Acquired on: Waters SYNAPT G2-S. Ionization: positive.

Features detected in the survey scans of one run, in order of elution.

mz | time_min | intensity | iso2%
133.976 | 4.87 | 2.2e2 | -
138.981 | 4.87 | 2.0e2 | -
262.857 | 4.95 | 6.2e2 | -
114.965 | 4.95 | 6.1e2 | -
243.895 | 4.95 | 3.2e2 | -
219.897 | 4.95 | 2.9e2 | -
141.072 | 4.95 | 2.0e2 | -
111.969 | 5.00 | 7.3e2 | -
177.128 | 5.00 | 7.1e2 | -
237.937 | 5.00 | 6.1e2 | -
173.931 | 5.00 | 4.8e2 | -
193.131 | 5.00 | 4.7e2 | -
331.885 | 5.00 | 4.7e2 | -
102.955 | 5.00 | 4.3e2 | -
144.993 | 5.00 | 3.2e2 | -
210.940 | 5.00 | 2.8e2 | -
257.887 | 5.00 | 2.5e2 | -
270.886 | 5.00 | 2.1e2 | -
203.052 | 5.00 | 1.6e2 | -
133.912 | 5.08 | 4.9e2 | -
258.887 | 5.08 | 3.8e2 | -
263.905 | 5.08 | 3.6e2 | -
205.061 | 5.08 | 2.8e2 | -
250.951 | 5.08 | 2.5e2 | -
392.815 | 5.08 | 2.3e2 | -
128.986 | 5.08 | 2.0e2 | -
158.097 | 5.08 | 1.9e2 | -
182.058 | 5.08 | 1.9e2 | -
239.959 | 5.08 | 1.9e2 | -
140.971 | 5.08 | 1.8e2 | -
293.868 | 5.08 | 1.6e2 | -
286.921 | 5.14 | 1.6e3 | -
214.917 | 5.14 | 5.3e2 | -
367.827 | 5.14 | 4.8e2 | -
221.115 | 5.14 | 3.2e2 | -
178.909 | 5.14 | 3.0e2 | -
104.107 | 5.14 | 2.9e2 | -
220.934 | 5.14 | 2.8e2 | -
110.961 | 5.14 | 2.7e2 | -
408.852 | 5.14 | 2.2e2 | -
405.246 | 5.14 | 1.9e2 | -
141.935 | 5.14 | 1.6e2 | -
124.956 | 5.22 | 8.8e2 | -
214.919 | 5.22 | 5.2e2 | -
310.935 | 5.22 | 4.2e2 | -
243.901 | 5.22 | 3.9e2 | -
248.902 | 5.22 | 3.2e2 | -
157.087 | 5.22 | 1.9e2 | -
121.958 | 5.22 | 1.9e2 | -
161.096 | 5.28 | 1.6e3 | -
133.065 | 5.28 | 9.1e2 | -
251.899 | 5.28 | 6.2e2 | -
307.083 | 5.28 | 3.7e2 | -
335.859 | 5.28 | 2.4e2 | -
261.130 | 5.28 | 2.4e2 | -
165.049 | 5.28 | 1.9e2 | -
125.963 | 5.28 | 1.9e2 | -
140.985 | 5.28 | 1.8e2 | -
174.127 | 5.34 | 3.3e2 | -
402.808 | 5.34 | 2.6e2 | -
258.883 | 5.34 | 2.2e2 | -
396.793 | 5.34 | 1.7e2 | -
246.894 | 5.41 | 6.1e2 | -
192.932 | 5.41 | 5.6e2 | -
291.862 | 5.41 | 4.7e2 | -
210.944 | 5.41 | 4.6e2 | -
199.183 | 5.41 | 3.6e2 | -
234.863 | 5.41 | 3.5e2 | -
251.907 | 5.41 | 3.2e2 | -
214.894 | 5.41 | 2.8e2 | -
101.958 | 5.41 | 1.9e2 | -
135.946 | 5.41 | 1.9e2 | -
273.854 | 5.41 | 1.9e2 | -
172.978 | 5.47 | 9.5e2 | -
101.940 | 5.47 | 6.8e2 | -
243.885 | 5.47 | 4.9e2 | -
209.946 | 5.47 | 4.9e2 | -
275.890 | 5.47 | 4.0e2 | -
189.945 | 5.47 | 3.7e2 | -
185.886 | 5.47 | 3.2e2 | -
166.933 | 5.47 | 2.3e2 | -
201.867 | 5.47 | 2.1e2 | -
248.906 | 5.47 | 2.0e2 | -
269.910 | 5.55 | 1.4e3 | -
138.964 | 5.55 | 4.3e2 | -
210.930 | 5.55 | 4.2e2 | -
144.982 | 5.55 | 3.7e2 | -
243.898 | 5.55 | 2.7e2 | -
226.952 | 5.55 | 2.4e2 | -
115.980 | 5.55 | 1.9e2 | -
193.917 | 5.61 | 7.9e2 | -
197.910 | 5.61 | 6.2e2 | -
279.864 | 5.61 | 6.0e2 | -
242.892 | 5.61 | 4.7e2 | -
291.856 | 5.61 | 4.3e2 | -
247.897 | 5.61 | 3.8e2 | -
187.126 | 5.61 | 3.5e2 | -
252.898 | 5.61 | 3.4e2 | -
317.853 | 5.61 | 3.1e2 | -
194.927 | 5.61 | 1.9e2 | -
